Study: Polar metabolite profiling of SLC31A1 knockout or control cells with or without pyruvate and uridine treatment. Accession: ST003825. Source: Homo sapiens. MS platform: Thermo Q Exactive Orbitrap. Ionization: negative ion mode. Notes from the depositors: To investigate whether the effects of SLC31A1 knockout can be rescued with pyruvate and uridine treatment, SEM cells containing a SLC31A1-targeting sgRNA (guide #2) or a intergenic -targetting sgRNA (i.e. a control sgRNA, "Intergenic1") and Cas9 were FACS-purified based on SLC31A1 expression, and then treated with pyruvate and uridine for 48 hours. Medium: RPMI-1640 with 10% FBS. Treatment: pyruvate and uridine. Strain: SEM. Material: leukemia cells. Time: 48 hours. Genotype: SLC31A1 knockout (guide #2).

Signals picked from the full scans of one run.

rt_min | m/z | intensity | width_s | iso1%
14.08 | 131.083 | 8.9e5 | 22 | 5
14.08 | 195.087 | 3.2e5 | 26 | -
14.08 | 254.982 | 1.8e5 | 15 | -
14.08 | 178.060 | 1.6e5 | 26 | -
14.08 | 156.078 | 9.2e4 | 22 | -
14.10 | 369.199 | 1.1e5 | 17 | -
14.13 | 183.113 | 7.0e5 | 23 | -
14.13 | 138.094 | 1.5e5 | 23 | -
14.15 | 445.063 | 9.5e4 | 20 | 25
14.20 | 194.906 | 2.8e5 | 104 | -
14.28 | 395.969 | 6.4e5 | 3 | -
14.28 | 257.982 | 4.5e5 | 5 | -
14.28 | 396.961 | 3.6e5 | 3 | -
14.54 | 507.063 | 1.2e5 | 36 | 22
14.56 | 373.042 | 8.5e4 | 17 | -
14.59 | 254.982 | 9.7e4 | 16 | -
14.64 | 213.982 | 4.4e5 | 26 | -
14.64 | 322.981 | 1.1e5 | 23 | 17
14.64 | 212.973 | 7.5e4 | 17 | -
14.66 | 432.943 | 8.3e4 | 16 | 18
14.67 | 167.976 | 7.7e4 | 19 | -
14.69 | 413.959 | 1.1e5 | 17 | 21
14.69 | 378.989 | 1.0e5 | 17 | -
14.69 | 366.971 | 9.2e4 | 24 | -
14.72 | 168.984 | 9.9e4 | 26 | -
14.74 | 444.948 | 9.9e4 | 20 | 20
14.75 | 112.988 | 1.7e5 | 9 | -
14.80 | 417.068 | 1.6e5 | 95 | -
14.80 | 275.041 | 1.4e5 | 14 | 16
14.80 | 238.892 | 1.0e5 | 18 | -
14.90 | 377.037 | 7.7e4 | 17 | -
14.95 | 138.020 | 1.5e6 | 26 | -
14.98 | 80.965 | 6.6e5 | 37 | -
15.00 | 503.049 | 1.0e5 | 14 | -
15.01 | 75.009 | 3.3e5 | 45 | -
15.06 | 141.002 | 1.3e5 | 17 | -
15.06 | 382.966 | 1.2e5 | 22 | -
15.08 | 335.008 | 1.3e5 | 22 | 14
15.11 | 169.992 | 6.0e5 | 64 | -
15.11 | 112.988 | 1.9e5 | 14 | -
15.11 | 228.999 | 1.1e5 | 15 | -
15.14 | 479.069 | 1.1e5 | 38 | 29
15.42 | 138.020 | 1.4e6 | 112 | -
15.42 | 258.921 | 1.9e5 | 208 | -
15.47 | 363.978 | 1.8e5 | 21 | -
15.50 | 198.955 | 1.2e5 | 256 | -
15.52 | 112.988 | 1.2e5 | 5 | -
15.52 | 231.975 | 8.3e4 | 15 | -
15.54 | 406.903 | 1.4e5 | 171 | -
15.63 | 166.055 | 9.9e4 | 332 | -
15.68 | 80.965 | 6.7e5 | 9 | -
15.68 | 112.988 | 1.6e5 | 14 | -
15.70 | 381.988 | 9.1e4 | 21 | -
15.76 | 80.965 | 6.5e5 | 42 | -
15.76 | 135.945 | 8.4e4 | 270 | -
15.89 | 128.035 | 8.8e5 | 56 | -
15.89 | 112.988 | 1.4e5 | 8 | -
15.91 | 232.925 | 1.4e5 | 129 | -
15.96 | 112.988 | 1.2e5 | 5 | -
15.96 | 96.977 | 1.2e5 | 36 | -
16.02 | 298.914 | 8.4e4 | 183 | -
16.04 | 154.948 | 3.3e5 | 213 | -
16.07 | 533.059 | 8.7e4 | 19 | -
16.20 | 173.958 | 9.1e4 | 185 | -
16.22 | 112.988 | 1.3e5 | 14 | -
16.38 | 172.958 | 7.6e5 | 224 | -
16.38 | 169.992 | 5.5e5 | 78 | -
16.38 | 96.970 | 3.1e5 | 16 | -
16.38 | 88.004 | 3.0e5 | 8 | -
16.38 | 357.011 | 8.2e4 | 14 | 17
16.43 | 96.977 | 1.3e5 | 33 | -
16.46 | 119.035 | 8.6e4 | 93 | -
16.51 | 328.926 | 2.0e5 | 171 | -
16.51 | 250.948 | 1.5e5 | 169 | -
16.61 | 80.965 | 6.1e5 | 16 | -
16.74 | 129.019 | 8.2e5 | 8 | -
16.79 | 80.965 | 6.1e5 | 12 | -
16.79 | 96.970 | 3.1e5 | 19 | -
16.79 | 88.004 | 3.1e5 | 11 | -
16.92 | 96.970 | 3.0e5 | 8 | -
16.92 | 88.004 | 2.7e5 | 17 | -
16.95 | 145.014 | 7.2e5 | 30 | -
16.95 | 112.988 | 1.4e5 | 25 | -
17.00 | 172.971 | 1.2e5 | 155 | -
17.00 | 154.960 | 9.7e4 | 166 | -
17.03 | 96.977 | 1.0e5 | 9 | -
17.08 | 142.999 | 8.8e4 | 76 | -
17.18 | 314.886 | 9.0e4 | 142 | -
17.23 | 112.988 | 1.3e5 | 25 | -
17.23 | 180.958 | 9.9e4 | 140 | 18
17.26 | 80.965 | 6.4e5 | 173 | -
17.28 | 365.993 | 1.2e5 | 22 | -
17.29 | 99.009 | 4.0e5 | 11 | -
17.31 | 145.014 | 7.2e5 | 43 | -
17.31 | 96.970 | 3.0e5 | 43 | -
17.33 | 254.919 | 9.9e4 | 91 | -
17.39 | 204.914 | 9.6e4 | 68 | -
17.44 | 244.906 | 1.2e5 | 32 | -
17.44 | 310.878 | 1.1e5 | 14 | -
17.44 | 246.930 | 8.2e4 | 67 | 15
17.47 | 99.009 | 4.0e5 | 5 | -
17.47 | 416.842 | 7.6e4 | 8 | -
17.49 | 350.871 | 8.4e4 | 11 | -
17.52 | 123.999 | 1.9e5 | 24 | -
17.55 | 138.020 | 1.3e6 | 23 | -
17.55 | 75.009 | 3.0e5 | 29 | -
17.55 | 88.004 | 2.9e5 | 34 | -
17.57 | 80.012 | 1.1e6 | 6 | -
17.57 | 120.972 | 9.8e4 | 74 | -
17.57 | 140.035 | 7.5e4 | 333 | -
17.60 | 792.247 | 7.6e4 | 8 | -
17.62 | 99.009 | 4.7e5 | 118 | -
17.62 | 200.958 | 7.9e4 | 11 | -
17.65 | 895.708 | 8.7e4 | 6 | -
17.67 | 163.016 | 1.4e5 | 6 | -
17.67 | 103.028 | 9.9e4 | 6 | -
17.70 | 74.962 | 1.1e5 | 9 | -
17.72 | 246.898 | 4.1e5 | 24 | -
17.72 | 162.953 | 3.4e5 | 6 | -
17.72 | 334.917 | 1.9e5 | 6 | -
17.72 | 91.638 | 1.7e5 | 21 | -
17.72 | 188.948 | 1.5e5 | 6 | -
17.72 | 81.991 | 1.3e5 | 6 | -
17.72 | 140.934 | 1.3e5 | 13 | -
17.72 | 205.974 | 1.1e5 | 7 | -
17.72 | 262.919 | 8.3e4 | 10 | -
17.72 | 99.020 | 7.7e4 | 336 | -
17.74 | 134.973 | 3.4e5 | 29 | -
17.74 | 294.920 | 2.9e5 | 18 | -
17.74 | 79.865 | 1.6e5 | 6 | -
17.74 | 103.413 | 7.6e4 | 9 | -
17.77 | 162.966 | 4.5e5 | 29 | -
17.77 | 352.863 | 3.4e5 | 21 | -
17.77 | 167.961 | 3.2e5 | 34 | -
17.77 | 124.972 | 2.9e5 | 37 | -
17.77 | 449.862 | 2.2e5 | 22 | -
17.77 | 812.748 | 1.9e5 | 10 | -
17.77 | 116.963 | 1.3e5 | 10 | -
17.77 | 498.819 | 9.1e4 | 23 | -
17.79 | 394.852 | 9.6e4 | 19 | -
17.79 | 230.936 | 1.3e6 | 26 | -
17.79 | 82.975 | 9.0e5 | 10 | -
17.79 | 190.955 | 7.9e5 | 31 | -
17.79 | 296.907 | 7.4e5 | 26 | -
17.79 | 162.953 | 6.8e5 | 12 | -
17.79 | 633.297 | 5.7e5 | 16 | -
17.79 | 286.891 | 4.8e5 | 21 | -
17.79 | 123.971 | 4.8e5 | 32 | -
17.79 | 180.926 | 4.8e5 | 26 | -
17.79 | 163.015 | 2.9e5 | 10 | -
17.79 | 825.397 | 2.5e5 | 6 | -
17.79 | 454.352 | 2.3e5 | 16 | -
17.79 | 732.430 | 2.1e5 | 16 | -
17.79 | 188.931 | 2.0e5 | 10 | -
17.79 | 230.948 | 1.9e5 | 6 | -
17.79 | 220.919 | 1.8e5 | 6 | -
17.79 | 248.895 | 1.8e5 | 12 | -
17.79 | 571.822 | 1.6e5 | 21 | -
17.79 | 288.888 | 1.5e5 | 23 | -
17.79 | 154.000 | 1.3e5 | 7 | -
17.79 | 574.821 | 1.3e5 | 23 | -
17.79 | 294.769 | 1.2e5 | 13 | -
17.79 | 73.978 | 1.2e5 | 12 | -
17.79 | 401.078 | 1.1e5 | 18 | -
17.79 | 123.004 | 1.1e5 | 12 | -
17.79 | 84.991 | 1.0e5 | 9 | -
17.79 | 699.777 | 9.2e4 | 5 | -
17.79 | 200.998 | 8.9e4 | 6 | -
17.81 | 698.277 | 1.5e5 | 18 | -
17.82 | 719.266 | 6.1e5 | 18 | -
17.82 | 163.994 | 6.1e5 | 31 | -
17.82 | 686.281 | 5.9e5 | 19 | 65
17.82 | 147.963 | 4.7e5 | 32 | -
17.82 | 190.944 | 4.3e5 | 29 | -
17.82 | 825.231 | 3.7e5 | 16 | -
17.82 | 696.775 | 3.5e5 | 16 | -
17.82 | 294.887 | 3.5e5 | 26 | -
17.82 | 548.829 | 3.4e5 | 20 | -
17.82 | 760.759 | 3.1e5 | 15 | -
17.82 | 845.230 | 2.9e5 | 16 | -
17.82 | 392.856 | 2.9e5 | 9 | -
17.82 | 400.847 | 2.9e5 | 13 | -
17.82 | 96.977 | 2.0e5 | 80 | -
17.82 | 103.413 | 2.0e5 | 6 | -
17.82 | 182.923 | 1.9e5 | 23 | -
17.82 | 227.021 | 1.5e5 | 7 | -
17.82 | 417.903 | 1.4e5 | 16 | -
17.82 | 122.931 | 1.3e5 | 10 | -
17.82 | 600.818 | 1.3e5 | 15 | -
17.82 | 694.806 | 1.3e5 | 19 | -
17.82 | 85.752 | 1.3e5 | 13 | -
17.82 | 334.733 | 1.2e5 | 21 | -
17.82 | 372.894 | 1.1e5 | 36 | -
17.82 | 483.874 | 1.1e5 | 20 | -
17.82 | 268.974 | 1.1e5 | 7 | -
17.82 | 555.827 | 8.3e4 | 9 | -
17.82 | 237.125 | 7.7e4 | 6 | -
17.84 | 227.948 | 9.9e5 | 25 | -
17.84 | 683.444 | 5.8e5 | 18 | -
17.84 | 294.870 | 1.7e5 | 29 | -
17.84 | 228.908 | 1.5e5 | 31 | -
17.84 | 645.293 | 1.2e5 | 19 | -
17.84 | 268.895 | 8.0e4 | 29 | -
17.84 | 253.927 | 1.5e6 | 28 | 8
17.84 | 96.988 | 1.5e6 | 34 | -
17.84 | 844.729 | 1.4e6 | 22 | -
17.84 | 206.950 | 1.2e6 | 29 | -
17.84 | 613.803 | 1.2e6 | 22 | 35
17.84 | 312.915 | 1.2e6 | 24 | -
17.84 | 277.925 | 1.1e6 | 24 | -
17.84 | 897.710 | 1.0e6 | 19 | 20
17.84 | 983.680 | 5.7e5 | 18 | -
17.84 | 243.979 | 4.4e5 | 19 | -
17.84 | 156.955 | 4.0e5 | 25 | -
17.84 | 505.849 | 4.0e5 | 19 | -
17.84 | 481.887 | 3.4e5 | 23 | -
17.84 | 944.028 | 2.9e5 | 9 | -
17.84 | 931.196 | 2.9e5 | 7 | -
17.84 | 707.773 | 2.5e5 | 13 | -
17.84 | 567.832 | 2.4e5 | 16 | -
17.84 | 138.999 | 2.1e5 | 28 | -
17.84 | 335.398 | 2.1e5 | 6 | -
17.84 | 188.956 | 2.0e5 | 21 | -
17.84 | 648.121 | 1.7e5 | 9 | -
17.84 | 683.778 | 1.5e5 | 15 | -
17.84 | 182.005 | 1.5e5 | 22 | -
17.84 | 354.860 | 1.4e5 | 19 | -
17.84 | 188.870 | 1.1e5 | 9 | -
17.84 | 466.858 | 8.2e4 | 16 | -
17.86 | 368.384 | 1.5e6 | 21 | 67
17.86 | 484.850 | 6.0e5 | 22 | -
17.86 | 400.813 | 2.0e5 | 26 | -
17.86 | 294.939 | 1.6e5 | 29 | -
17.86 | 611.814 | 9.0e4 | 15 | -
17.86 | 294.932 | 8.8e4 | 25 | -
17.86 | 417.862 | 8.2e4 | 13 | -
17.87 | 140.978 | 1.5e6 | 34 | -
17.87 | 482.871 | 1.2e6 | 22 | -
17.87 | 877.714 | 1.1e6 | 20 | -
17.87 | 526.828 | 8.5e5 | 15 | -
17.87 | 256.927 | 8.0e5 | 28 | -
17.87 | 789.409 | 7.2e5 | 23 | -
17.87 | 296.920 | 7.2e5 | 22 | -
17.87 | 767.419 | 6.7e5 | 19 | -
17.87 | 719.768 | 6.6e5 | 19 | -
17.87 | 442.865 | 6.5e5 | 25 | -
17.87 | 613.302 | 6.2e5 | 21 | -
17.87 | 739.262 | 6.0e5 | 18 | -
17.87 | 754.088 | 5.9e5 | 20 | -
17.87 | 950.694 | 5.7e5 | 20 | -
17.87 | 124.002 | 5.7e5 | 18 | -
17.87 | 580.314 | 4.5e5 | 4 | -
17.87 | 560.318 | 4.1e5 | 19 | -
17.87 | 873.385 | 4.0e5 | 23 | -
17.87 | 295.405 | 3.9e5 | 23 | -
17.87 | 878.215 | 3.1e5 | 16 | -
17.87 | 673.800 | 3.0e5 | 16 | -
17.87 | 162.905 | 2.6e5 | 15 | -
17.87 | 127.004 | 2.5e5 | 7 | -
17.87 | 228.839 | 2.1e5 | 10 | -
17.87 | 838.731 | 1.8e5 | 10 | -
17.87 | 73.978 | 1.8e5 | 7 | -
17.87 | 932.700 | 1.8e5 | 18 | -
17.87 | 628.831 | 1.8e5 | 19 | -
17.87 | 661.450 | 1.7e5 | 11 | -
17.87 | 115.004 | 1.5e5 | 22 | -
17.87 | 81.991 | 1.3e5 | 7 | -
17.87 | 305.920 | 1.1e5 | 9 | -
17.87 | 335.931 | 1.1e5 | 12 | -
17.87 | 73.727 | 1.0e5 | 15 | -
17.89 | 453.851 | 1.5e6 | 19 | -
17.89 | 400.924 | 2.1e5 | 16 | -
17.89 | 334.939 | 2.1e5 | 28 | -
17.89 | 646.791 | 1.1e5 | 19 | -
17.89 | 401.370 | 1.4e6 | 22 | -
17.89 | 758.759 | 1.2e6 | 20 | 35
17.89 | 908.712 | 1.2e6 | 20 | -
17.89 | 82.975 | 1.0e6 | 19 | -
17.89 | 164.978 | 9.7e5 | 35 | -
17.89 | 666.283 | 6.2e5 | 19 | 16
17.89 | 588.837 | 4.8e5 | 21 | -
17.89 | 402.884 | 3.6e5 | 23 | -
17.89 | 838.398 | 2.9e5 | 9 | -
17.89 | 692.786 | 2.7e5 | 18 | -
17.89 | 898.211 | 2.7e5 | 12 | -
17.89 | 845.731 | 2.3e5 | 9 | -
17.89 | 789.744 | 2.2e5 | 18 | -
17.89 | 726.780 | 2.2e5 | 22 | -
17.89 | 211.953 | 2.1e5 | 23 | -
17.89 | 951.195 | 1.7e5 | 10 | -
17.89 | 82.087 | 1.2e5 | 12 | -
17.89 | 400.655 | 1.1e5 | 10 | -
17.89 | 100.219 | 1.1e5 | 18 | -
17.89 | 587.853 | 1.0e5 | 20 | -
17.89 | 540.820 | 9.7e4 | 18 | -
17.91 | 348.388 | 1.6e6 | 22 | 59
17.91 | 383.889 | 1.4e5 | 19 | -
17.91 | 360.895 | 1.2e5 | 26 | -
17.91 | 440.798 | 1.1e5 | 19 | -
17.91 | 440.924 | 1.1e5 | 7 | -
17.91 | 187.956 | 1.6e6 | 32 | -
17.91 | 336.901 | 1.1e6 | 22 | -
17.91 | 272.922 | 1.1e6 | 28 | -
17.91 | 802.743 | 8.7e5 | 22 | -
17.91 | 480.853 | 8.6e5 | 24 | -
17.91 | 465.856 | 7.4e5 | 19 | -
17.91 | 864.724 | 7.3e5 | 20 | -
17.91 | 522.863 | 7.0e5 | 21 | -
17.91 | 772.251 | 6.6e5 | 18 | -
17.91 | 970.690 | 6.4e5 | 15 | -
17.91 | 375.923 | 5.1e5 | 25 | -
17.91 | 792.246 | 4.8e5 | 20 | -
17.91 | 895.374 | 4.8e5 | 23 | -
17.91 | 237.932 | 4.4e5 | 20 | -
17.91 | 91.639 | 3.9e5 | 18 | -
17.91 | 468.856 | 3.2e5 | 22 | -
17.91 | 620.816 | 2.6e5 | 19 | -
17.91 | 754.423 | 2.5e5 | 10 | -
17.91 | 378.886 | 2.2e5 | 5 | -
17.91 | 813.740 | 2.1e5 | 7 | -
17.91 | 720.770 | 2.1e5 | 15 | -
17.91 | 271.946 | 2.0e5 | 23 | -
17.91 | 489.853 | 2.0e5 | 20 | -
17.91 | 718.272 | 1.7e5 | 10 | -
17.91 | 454.852 | 1.6e5 | 16 | -
17.91 | 832.746 | 1.4e5 | 6 | -
17.91 | 387.880 | 1.4e5 | 10 | -
17.91 | 266.929 | 1.3e5 | 22 | -
17.91 | 246.981 | 9.5e4 | 6 | -
17.91 | 271.962 | 7.9e4 | 21 | -
17.91 | 378.912 | 7.9e4 | 9 | -
17.93 | 555.825 | 1.3e5 | 9 | -
17.93 | 590.816 | 1.1e5 | 23 | -
17.94 | 226.018 | 1.6e6 | 72 | -
17.94 | 399.885 | 1.4e6 | 22 | -
17.94 | 184.968 | 1.4e6 | 37 | -
17.94 | 732.095 | 7.9e5 | 18 | -
17.94 | 124.002 | 6.4e5 | 21 | -
17.94 | 838.064 | 6.1e5 | 21 | -
17.94 | 362.892 | 6.1e5 | 21 | -
17.94 | 666.784 | 5.1e5 | 17 | -
17.94 | 244.963 | 4.9e5 | 20 | -
17.94 | 99.006 | 4.8e5 | 18 | -
17.94 | 408.884 | 3.8e5 | 20 | -
17.94 | 560.819 | 3.7e5 | 12 | -
17.94 | 706.785 | 3.1e5 | 18 | -
17.94 | 388.887 | 2.8e5 | 5 | -
17.94 | 225.969 | 2.2e5 | 4 | -
17.94 | 580.815 | 2.2e5 | 15 | -
17.94 | 420.865 | 2.0e5 | 6 | -
17.94 | 103.413 | 1.8e5 | 6 | -
17.94 | 873.718 | 1.8e5 | 6 | -
17.94 | 306.922 | 1.6e5 | 16 | -
17.94 | 116.963 | 1.5e5 | 21 | -
17.94 | 527.330 | 1.4e5 | 17 | 46
17.94 | 96.970 | 1.4e5 | 6 | -
17.94 | 402.373 | 1.4e5 | 13 | -
17.94 | 641.778 | 1.2e5 | 7 | -
17.94 | 355.902 | 1.2e5 | 6 | -
17.94 | 665.289 | 1.1e5 | 10 | -
17.94 | 242.945 | 1.1e5 | 7 | -
17.94 | 363.887 | 1.1e5 | 4 | -
17.94 | 412.886 | 8.3e4 | 3 | -
17.96 | 349.390 | 1.0e5 | 10 | -
17.96 | 150.963 | 2.7e5 | 37 | -
17.96 | 163.015 | 2.6e5 | 15 | -
17.96 | 168.962 | 2.2e5 | 35 | -
17.96 | 270.961 | 2.0e5 | 9 | -
17.96 | 229.023 | 1.9e5 | 11 | -
17.96 | 697.109 | 1.6e5 | 9 | -
17.96 | 82.087 | 1.1e5 | 7 | -
17.96 | 83.726 | 1.1e5 | 21 | -
17.96 | 98.023 | 1.0e5 | 7 | -
17.96 | 352.946 | 9.6e4 | 4 | -
17.96 | 72.535 | 9.2e4 | 20 | -
17.96 | 295.037 | 8.8e4 | 10 | -
17.96 | 246.930 | 8.6e4 | 9 | -
17.96 | 614.304 | 8.5e4 | 6 | -
17.98 | 294.876 | 1.5e5 | 15 | -
17.99 | 343.897 | 6.2e5 | 20 | -
17.99 | 111.009 | 4.3e5 | 12 | -
17.99 | 165.973 | 2.9e5 | 19 | -
17.99 | 315.402 | 1.8e5 | 20 | -
17.99 | 865.731 | 1.8e5 | 7 | -
17.99 | 182.989 | 1.7e5 | 21 | -
17.99 | 100.002 | 1.6e5 | 10 | -
17.99 | 909.714 | 1.5e5 | 7 | -
17.99 | 297.914 | 8.0e4 | 10 | -
17.99 | 139.001 | 7.9e4 | 13 | -
18.01 | 171.961 | 8.2e5 | 32 | -
18.01 | 860.053 | 5.5e5 | 25 | -
18.01 | 185.976 | 3.7e5 | 29 | -
18.01 | 205.974 | 1.8e5 | 19 | -
18.01 | 103.414 | 1.3e5 | 9 | -
18.01 | 222.927 | 1.3e5 | 6 | -
18.01 | 112.988 | 1.2e5 | 15 | -
18.01 | 285.990 | 1.1e5 | 6 | -
18.01 | 146.987 | 1.1e5 | 15 | -
18.01 | 586.819 | 1.0e5 | 19 | -
18.01 | 351.962 | 7.8e4 | 10 | -
